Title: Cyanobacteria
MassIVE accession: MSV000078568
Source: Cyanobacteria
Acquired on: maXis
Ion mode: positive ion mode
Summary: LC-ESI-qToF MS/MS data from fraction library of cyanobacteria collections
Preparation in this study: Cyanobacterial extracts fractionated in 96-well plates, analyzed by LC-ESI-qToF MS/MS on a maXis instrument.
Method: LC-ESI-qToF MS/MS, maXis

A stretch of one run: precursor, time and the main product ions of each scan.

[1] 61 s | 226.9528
114.9574	33
116.9523	16
126.9715	14
139.9884	13
143.9592	100
145.9542	36
147.9533	12
158.9655	46
184.9854	22
186.9795	23

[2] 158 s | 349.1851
133.0876	7
146.0080	7
229.0296	6
270.1009	9
289.1277	7
294.1278	6
302.9129	7
347.1446	10
347.1849	8
349.1838	100

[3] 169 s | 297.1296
101.0054	11
138.9388	8
219.0992	100
220.1010	13
225.1040	8
239.1202	12
279.1231	8
295.1194	8
295.1449	9
297.1309	25

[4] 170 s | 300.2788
137.0986	9
140.1413	16
152.0992	9
162.9776	8
222.1173	9
225.1008	9
235.1633	9
245.0810	11
291.7631	9
300.2760	100

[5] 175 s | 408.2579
289.1369	13
305.0888	11
372.2354	35
373.2384	16
390.2452	100
391.2509	31
405.1837	21
406.1501	14
406.2325	18
408.2601	17

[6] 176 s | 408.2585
110.1006	8
329.1742	14
372.2340	45
373.2404	10
390.2455	100
391.2483	39
392.2448	13
405.1826	11
406.1927	10
408.2557	65

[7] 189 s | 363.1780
195.0958	12
207.0982	39
219.1420	12
221.1127	12
223.1018	12
233.1186	17
317.1288	15
347.1707	15
361.1668	24
363.1776	100

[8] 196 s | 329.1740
129.0705	5
135.0741	5
185.1101	6
196.1138	5
251.0452	5
312.1772	7
313.1715	5
314.1553	6
327.1852	8
329.1726	100

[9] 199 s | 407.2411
121.1005	12
183.0679	15
201.0794	17
289.1087	11
315.1199	30
341.2317	11
360.1713	11
362.1343	11
405.1938	22
407.2387	100

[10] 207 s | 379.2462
155.0468	15
186.1379	14
215.0952	23
260.1984	53
290.2322	15
296.1140	14
318.2417	79
345.1105	19
377.2294	34
379.2445	100

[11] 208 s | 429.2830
163.0325	6
197.1100	5
201.0949	6
205.0457	6
233.1199	5
311.1638	5
341.2389	6
387.2350	17
427.2714	6
429.2815	100

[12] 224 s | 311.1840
119.0831	18
221.1506	57
239.1587	17
257.1886	16
263.1541	16
275.1993	26
276.2052	25
277.1736	20
309.2033	28
311.1818	100

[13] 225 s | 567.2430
165.0566	8
220.1036	8
293.1657	10
310.1783	9
333.2024	10
351.0813	8
398.9806	7
401.6525	8
565.2740	9
567.2411	100

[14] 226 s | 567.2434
154.0695	8
236.9402	9
245.0254	8
265.0745	8
265.1004	7
284.1647	8
295.1853	11
303.2077	7
422.1831	9
567.2404	100

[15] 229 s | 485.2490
166.1633	10
175.1137	10
235.1210	10
246.1952	10
281.2585	15
373.2850	24
381.1367	11
421.2066	11
446.2864	10
485.2472	100

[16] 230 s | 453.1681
134.9794	9
198.0557	7
253.1383	9
272.1000	7
298.1689	7
341.0591	7
359.1204	8
434.2720	7
451.2548	8
453.1661	100

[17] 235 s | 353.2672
131.1065	8
139.0724	8
177.1338	8
187.1055	8
269.1169	8
304.1434	8
307.1114	8
351.2101	11
351.2784	8
353.2648	100

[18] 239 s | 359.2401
119.0788	8
137.0601	11
144.0763	10
157.0956	9
235.0690	9
241.1281	9
292.9580	11
340.1960	9
357.2040	28
359.2401	100

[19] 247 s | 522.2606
164.1036	6
192.1052	6
231.1400	5
319.6612	4
380.1850	4
421.2430	4
423.7179	4
443.2966	4
480.4719	4
522.2592	100

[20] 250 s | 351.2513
109.0878	2
147.1212	2
207.1200	2
249.1076	2
249.9155	2
261.0650	2
275.2069	3
309.2920	2
349.1960	46
351.2493	100

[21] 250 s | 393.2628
140.0483	11
157.0106	10
197.0794	10
236.1747	13
274.1820	9
293.1781	10
357.1935	11
360.1411	9
391.2037	14
393.2592	100

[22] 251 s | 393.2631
73.0088	5
149.0218	13
192.0463	5
234.9985	6
249.1452	5
291.1753	5
296.1273	6
315.1853	5
354.9887	5
393.2608	100

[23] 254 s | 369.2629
226.1579	5
254.1820	7
283.1874	6
289.1747	6
294.1797	3
295.1873	51
296.1900	7
351.2493	11
367.2464	8
369.2619	100

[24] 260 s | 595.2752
109.1024	6
234.8461	5
259.0623	6
309.9995	6
331.1846	6
339.2085	15
375.0681	6
416.9524	6
432.1288	5
595.2715	100

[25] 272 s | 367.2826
219.1331	10
227.1150	11
268.1908	10
278.0977	9
284.8761	11
291.1916	10
301.1740	11
315.1472	9
325.1770	14
367.2812	100

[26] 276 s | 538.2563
253.1781	8
270.0673	8
287.1142	8
364.0940	9
490.2284	8
498.4930	12
520.2451	8
522.2469	8
536.2202	25
538.2527	100

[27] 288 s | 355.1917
141.1339	3
214.9200	3
245.2296	5
261.1830	4
265.1942	3
314.2117	3
325.1775	10
326.1883	3
327.1848	3
355.1902	100

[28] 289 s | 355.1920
177.0916	2
261.1819	6
277.1746	3
290.0998	2
311.0199	2
325.1803	14
326.1866	2
353.2595	2
353.2958	3
355.1910	100

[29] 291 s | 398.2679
132.1113	10
145.0788	8
197.0430	8
312.8478	9
338.0259	10
339.1929	15
395.2783	16
396.2063	10
396.2838	13
398.2662	100

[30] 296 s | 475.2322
136.8774	75
222.9978	63
297.1868	66
369.1367	99
385.2021	72
400.3214	100
415.1987	76
417.1273	72
458.1989	66
473.3188	68

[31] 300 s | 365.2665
147.1188	8
158.9700	9
206.1187	7
242.0683	8
288.9316	7
297.1319	7
312.1654	8
329.0736	7
363.1718	10
365.2646	100

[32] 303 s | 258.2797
119.0875	8
183.1496	8
184.0935	10
204.1417	9
207.1728	16
211.1988	12
219.1010	8
242.1118	11
256.2680	14
258.2791	100

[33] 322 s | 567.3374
279.1023	68
280.1077	26
293.2075	48
294.2116	94
297.1155	26
301.1738	25
311.1306	31
329.1456	30
535.3055	53
567.3336	100

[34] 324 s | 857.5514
301.1735	100
302.1757	11
303.1721	6
309.2289	4
343.1083	6
371.1236	4
579.3626	6
580.3612	7
591.3806	5
857.5417	30

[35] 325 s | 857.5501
295.1537	6
301.1737	100
302.1800	11
313.1753	6
317.1572	6
480.2313	5
574.3632	5
579.3583	13
853.5516	6
857.5399	48

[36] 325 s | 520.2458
151.0775	9
179.1377	13
188.0734	8
263.1263	15
265.1455	9
279.1929	15
295.1637	10
313.1722	9
491.2189	8
520.2437	100

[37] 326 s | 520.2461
105.0700	2
253.1479	2
279.1951	6
295.1478	2
370.2390	2
375.7200	2
380.2666	2
392.1014	3
492.2535	2
520.2439	100

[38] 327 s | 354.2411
223.0396	7
232.1761	8
272.1001	7
279.1038	28
279.1926	100
311.1282	27
329.1409	14
331.1783	8
352.2123	7
354.2385	52

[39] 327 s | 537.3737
247.1565	4
279.1930	100
280.1953	19

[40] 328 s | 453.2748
169.0772	5
234.1083	19
235.1176	8
278.2139	5
296.1651	5
337.0862	5
373.1714	8
434.2715	6
447.1806	5
453.2715	100

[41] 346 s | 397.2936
98.0312	7
283.1904	8
286.1809	6
295.1872	18
317.2030	7
324.2207	7
379.2823	10
395.2547	6
395.2863	6
397.2919	100

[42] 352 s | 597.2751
132.9773	3
183.0201	3
257.9412	4
397.3016	4
421.9085	3
451.2467	3
463.2830	5
465.2730	100
466.2772	32
467.2726	11

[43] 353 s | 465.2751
134.9685	5
183.9962	4
255.0768	3
257.9460	7
259.9479	5
275.0066	4
406.0641	3
428.9315	3
462.9113	10
465.2740	100

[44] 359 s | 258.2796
127.0682	6
131.0133	6
158.1185	9
189.0518	6
195.9550	6
197.9633	6
236.1075	6
239.1430	6
256.3000	26
258.2781	100

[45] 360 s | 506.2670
158.9268	8
177.1685	8
192.1043	9
265.1650	8
313.1226	8
432.1164	8
445.1418	8
503.3563	9
504.3492	8
506.2624	100

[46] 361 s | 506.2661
124.0420	3
154.0347	2
164.1169	2
192.1066	3
196.0190	3
204.1091	3
289.6898	3
473.7071	3
504.2522	3
506.2643	100

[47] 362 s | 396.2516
207.1745	8
250.8951	8
267.1549	26
275.1221	9
288.1237	8
315.1535	7
317.2122	7
331.9248	8
379.2851	9
396.2518	100

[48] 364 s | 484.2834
164.1057	27
171.0197	14
179.0693	16
192.1032	14
228.0791	16
246.0888	44
452.2583	81
453.2574	66
454.2533	36
484.2829	100

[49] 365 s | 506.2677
164.1036	1
192.1044	1
470.2809	1
506.2664	100

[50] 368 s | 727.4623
249.1577	9
302.1374	9
338.2784	9
341.1984	10
418.9662	10
601.7723	9
658.1044	9
684.1979	10
685.1144	9
727.4601	100

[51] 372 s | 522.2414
257.1755	5
266.2126	6
285.1581	6
301.9470	7
323.1861	5
329.2539	6
386.1646	6
475.3587	6
485.2861	5
522.2358	100

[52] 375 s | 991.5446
506.2640	100
507.2672	30
508.2624	39
509.2660	9

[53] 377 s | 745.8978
452.2297	12
452.2587	20
486.2524	21
503.2552	100
503.7560	62
504.2549	47
504.7540	43
505.2573	27
505.7490	23
506.2496	13

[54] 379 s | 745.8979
467.2565	12
484.2718	18
486.2473	24
503.2597	100
503.7612	24
504.2540	58
504.7581	35
505.2586	43
505.7583	22
506.2613	14

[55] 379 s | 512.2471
161.0546	3
164.1027	7
165.1095	6
192.1010	9
437.2410	5
452.2515	4
484.2739	5
508.2614	11
509.2653	100
510.2688	43

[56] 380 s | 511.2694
164.1074	12
192.1013	8
436.2410	3
448.3059	3
508.2623	100
508.3302	4
509.2637	59

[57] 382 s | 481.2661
123.0775	11
171.0160	7
179.0690	9
197.0339	8
209.1213	7
246.0876	19
247.1013	10
416.2741	8
452.2562	100
453.2550	9

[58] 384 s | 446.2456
73.9420	1
171.0368	1
301.8505	1
398.2612	2
411.1976	1
423.2255	1
433.5325	1
444.2375	1
444.2753	1
446.2431	100

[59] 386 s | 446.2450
155.0591	1
393.7977	1
405.8596	1
408.1362	1
408.1724	1
409.2708	1
428.2775	2
444.2217	8
444.2720	2
446.2445	100

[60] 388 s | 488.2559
160.0553	11
161.0590	15
175.0477	12
211.0020	11
230.0718	11
322.1675	11
454.2515	15
485.2876	19
485.8015	25
488.2498	100

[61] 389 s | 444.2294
161.1575	4
166.0887	5
279.2008	5
288.9203	4
354.2732	3
410.7336	4
441.2932	5
441.7688	7
442.2809	4
444.2264	100

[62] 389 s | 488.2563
236.9247	6
289.0940	7
291.1959	8
348.1785	7
359.2088	6
452.2812	12
485.2852	13
486.2561	6
486.2937	9
488.2551	100

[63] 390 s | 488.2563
131.0110	3
192.1071	3
279.1931	3
331.2615	3
341.2354	3
452.2775	8
453.2509	3
485.2913	8
486.2831	5
488.2525	100

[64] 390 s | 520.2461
203.0727	9
265.0289	8
266.8985	9
317.1573	10
359.1408	9
485.2778	9
517.3667	15
518.1904	9
518.3622	11
520.2429	100

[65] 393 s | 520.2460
220.1918	1
240.0933	1
270.3198	1
459.2425	1
460.2257	1
462.3955	1
474.1725	1
485.2953	1
518.3479	2
520.2427	100

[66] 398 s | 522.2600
158.0623	9
207.0140	13
278.2057	59
432.2653	9
452.2792	10
473.1919	9
519.2366	8
519.3237	8
520.2460	73
522.2532	100

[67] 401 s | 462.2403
146.0657	8
165.0949	3
205.0828	3
337.1535	12
418.4899	3
427.9725	3
460.2027	4
460.2538	8
460.3414	3
462.2388	100

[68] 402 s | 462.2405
129.9855	2
275.2010	2
321.2034	2
337.1537	3
459.2776	2
460.2167	4
460.2256	6
460.2582	7
460.3841	2
462.2381	100

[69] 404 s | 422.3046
184.0494	13
287.0027	11
372.8777	9
390.2169	45
392.2256	11
419.2751	11
419.7531	21
420.1841	12
420.2588	11
422.2993	100

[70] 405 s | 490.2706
177.1153	7
279.1872	7
288.9181	8
325.8931	7
431.3055	9
449.2407	6
473.2694	7
487.2392	12
487.3610	13
490.2675	100

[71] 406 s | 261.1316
119.0830	9
179.9743	10
180.9501	9
186.0428	8
210.1701	9
219.1007	8
258.2771	8
259.0774	14
259.2809	28
261.1305	100

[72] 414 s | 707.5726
348.2858	38
349.2921	9
350.2950	3
382.2711	100
383.2736	26
384.2740	5

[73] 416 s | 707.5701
174.9475	6
348.2850	32
349.1744	6
349.2881	9
359.8238	6
382.2702	100
383.2762	12
454.1434	6
607.7682	6
647.2391	6

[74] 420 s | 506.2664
164.1060	3
179.0664	1
180.0204	3
181.0186	1
192.1004	2
210.1124	2
320.2569	2
377.2080	1
449.3000	2
506.2639	100

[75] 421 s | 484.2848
135.0862	21
146.0939	17
174.0947	24
179.0244	17
192.0982	28
248.0858	17
452.2545	32
466.2784	21
482.2561	19
484.2801	100

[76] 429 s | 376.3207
201.0777	7
230.0545	6
231.0790	6
261.1996	8
279.1305	6
301.1449	7
321.1995	6
337.1807	7
359.1666	6
376.3171	100

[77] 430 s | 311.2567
45.0508	4
107.0849	4
172.1129	7
212.1541	4
270.1041	4
304.8974	4
309.1300	18
309.1642	6
309.2041	6
311.2558	100

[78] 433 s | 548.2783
107.1157	7
120.1059	8
177.1154	7
261.1131	7
288.9145	8
305.1789	7
456.8213	7
518.2183	9
545.3657	10
548.2729	100

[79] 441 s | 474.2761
181.0251	8
208.8996	7
225.0382	7
229.0898	9
288.9213	7
292.2631	8
366.2551	8
452.2593	16
454.2479	10
474.2746	100

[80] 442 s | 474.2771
200.9529	5
232.1275	5
270.9752	9
292.3111	6
371.8722	4
392.3181	4
408.8403	4
412.2034	4
472.3634	8
474.2760	100

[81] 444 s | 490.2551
174.0852	8
199.0569	8
262.1854	11
288.9205	12
419.2926	10
487.2839	12
487.7846	7
488.2527	100
488.3425	10
490.2540	40

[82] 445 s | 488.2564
180.0172	1
192.0993	2
279.1933	2
436.2630	1
453.2571	2
455.2569	2
485.2858	2
485.7832	2
486.2818	5
488.2534	100

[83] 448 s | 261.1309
123.0686	7
179.9716	7
197.1296	7
203.0697	6
227.0940	7
243.1625	6
258.2875	7
259.1143	8
259.2780	22
261.1302	100

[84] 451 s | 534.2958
147.0368	7
192.1005	8
261.8826	8
349.0631	8
351.9023	7
451.8310	9
472.2543	20
531.3953	11
532.2840	29
534.2914	100

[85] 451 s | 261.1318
134.9771	4
183.0795	6
185.9533	6
199.1328	6
199.9200	5
237.0964	7
258.2753	5
259.0886	4
259.2826	25
261.1312	100

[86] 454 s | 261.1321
95.0860	7
118.9354	5
124.1573	5
211.9918	7
219.1022	5
220.1092	6
259.0757	10
259.1166	5
259.1527	6
261.1311	100

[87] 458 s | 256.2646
93.0726	5
99.0091	6
114.0976	6
151.1289	6
173.1306	6
194.9255	5
195.1145	8
207.1773	6
213.9814	6
256.2622	100

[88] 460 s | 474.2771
166.9619	1
219.0949	1
261.0619	1
352.0851	1
439.3202	1
441.9773	1
453.8486	1
472.0628	1
472.2591	1
474.2742	100

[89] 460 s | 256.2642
98.9775	6
103.0762	5
116.1026	7
158.0899	6
195.0145	5
200.2155	5
219.2055	6
231.1279	5
256.2610	100

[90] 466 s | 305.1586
166.9467	7
206.8855	7
212.2385	8
224.1073	7
225.9142	11
231.0797	9
261.9537	7
262.9113	13
285.1689	7
305.1574	100

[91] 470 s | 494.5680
226.9536	14
253.0469	9
288.9210	33
415.2520	9
431.2014	11
463.2961	10
491.2968	17
492.2436	13
492.3498	9
494.5658	100

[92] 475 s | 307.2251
131.9788	4
142.0220	3
212.1051	3
239.1481	3
247.0890	3
259.2387	8
259.2676	3
265.9598	3
305.1536	35
307.2249	100

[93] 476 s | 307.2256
107.9640	3
157.1003	4
194.1287	4
227.0529	5
259.2461	4
281.2129	4
286.1101	5
305.1582	38
305.2450	7
307.2245	100

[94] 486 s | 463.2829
161.0992	30
201.8406	32
219.0976	36
318.1715	27
327.9283	30
374.3165	27
398.8250	28
402.2425	33
460.9161	32
463.2842	100

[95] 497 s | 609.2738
184.0447	6
336.9294	7
477.2357	7
485.2310	8
486.2442	7
531.2361	15
551.2693	8
559.2372	9
560.2386	6
609.2711	100

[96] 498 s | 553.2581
123.0398	12
158.9642	11
184.1093	10
269.9534	11
359.9064	10
419.1885	11
501.7773	10
550.2473	13
551.3486	59
553.2548	100

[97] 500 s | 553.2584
226.9591	5
288.9383	4
407.7984	4
419.1900	4
508.1645	4
509.3990	4
514.3477	4
551.1753	4
551.3547	12
553.2543	100

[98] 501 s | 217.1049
116.9513	5
130.9997	5
131.0202	4
143.0271	5
159.1277	6
173.0941	6
178.1270	6
187.1320	4
215.1273	5
217.1041	100

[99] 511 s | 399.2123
129.9825	7
156.1364	7
203.9953	8
229.0325	8
265.9561	7
296.2985	7
355.2499	14
370.8820	7
397.2531	9
399.2102	100

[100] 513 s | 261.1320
117.8418	4
129.9878	4
188.1170	4
192.9409	4
230.9068	6
240.2693	5
258.2783	11
259.0756	8
259.2806	7
261.1306	100

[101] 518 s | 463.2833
122.0902	61
135.0024	73
218.1267	57
218.9151	84
328.1860	56
338.2090	64
363.1689	59
370.2041	100
385.2346	57
409.2102	56

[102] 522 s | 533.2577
441.2009	11
471.1939	11
479.2769	12
500.2092	12
501.2162	20
515.2449	53
516.2487	22
517.2703	11
531.3524	14
533.2519	100

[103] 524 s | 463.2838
121.0610	28
189.1201	27
232.1272	35
242.2911	32
328.1317	28
393.1887	28
398.0226	28
415.8880	36
460.7881	28
463.2861	100

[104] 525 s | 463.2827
189.0463	100
194.9365	81
206.8937	81
214.2580	77
242.2943	88
297.1420	94
421.3079	79
444.2099	79
452.2790	92
461.2368	77

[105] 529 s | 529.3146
157.0502	15
176.0308	15
362.1145	15
441.2066	14
459.0971	14
497.3063	15
504.2050	14
515.2434	100
518.3172	14
529.3068	16

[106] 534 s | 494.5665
194.0373	10
226.9547	18
242.2819	9
288.9189	29
321.8530	9
374.1049	9
375.2028	9
424.9105	11
492.3636	10
494.5631	100

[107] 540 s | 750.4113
177.0862	7
226.9505	10
268.9701	7
534.9606	7
693.3546	11
708.3807	7
709.3785	100
710.3790	52
711.3786	61
712.3774	13

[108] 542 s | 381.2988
109.1006	11
127.1109	10
184.8909	6
191.1319	6
195.1618	6
226.9493	9
244.9287	6
293.9534	6
305.1549	6
381.2962	100

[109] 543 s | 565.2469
362.9184	10
430.9159	8
452.2209	6
477.2607	7
503.2434	17
506.2284	8
521.2517	26
522.2554	6
537.2474	22
565.2454	100

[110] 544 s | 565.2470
226.9522	9
362.9258	6
420.2318	4
430.9139	8
503.2439	11
504.2511	5
521.2507	7
537.2541	5
562.3827	5
565.2465	100

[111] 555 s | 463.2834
144.8773	28
324.8016	24
337.1670	34
366.9140	28
374.8466	25
393.2364	36
404.3087	28
417.2404	28
451.3564	32
463.2850	100

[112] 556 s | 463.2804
139.0723	89
194.9418	81
224.9453	85
288.9209	79
350.1302	77
373.1426	100
393.2210	91
452.2784	83
458.0318	98
461.3005	98

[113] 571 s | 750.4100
173.0760	4
631.4241	4
693.3512	13
695.3573	4
709.3792	100
710.3831	67
711.3809	77
712.3837	27
713.3773	6
747.5155	5

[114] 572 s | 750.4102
521.2225	3
693.3502	5
709.3796	100
710.3826	49
711.3807	49
712.3842	19
713.3860	3

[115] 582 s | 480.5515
187.0102	3
226.9589	5
245.9229	3
347.9256	3
434.2574	3
441.1277	3
442.2989	4
460.9289	3
474.8250	3
480.5475	100

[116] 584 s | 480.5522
133.0804	7
185.9501	6
200.1783	7
228.2256	6
242.2844	6
344.0012	6
400.8022	6
465.4429	6
478.2871	6
480.5482	100

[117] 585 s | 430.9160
158.9633	28
193.0097	10
226.9503	100
358.3061	14
380.6731	10
415.2419	12
428.7378	18
429.1672	11
429.3136	22
429.3809	12

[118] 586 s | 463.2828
99.0862	77
155.0959	77
160.1128	77
167.0155	79
185.0095	83
213.0388	74
270.3163	83
379.1292	83
394.2257	100
401.0215	91
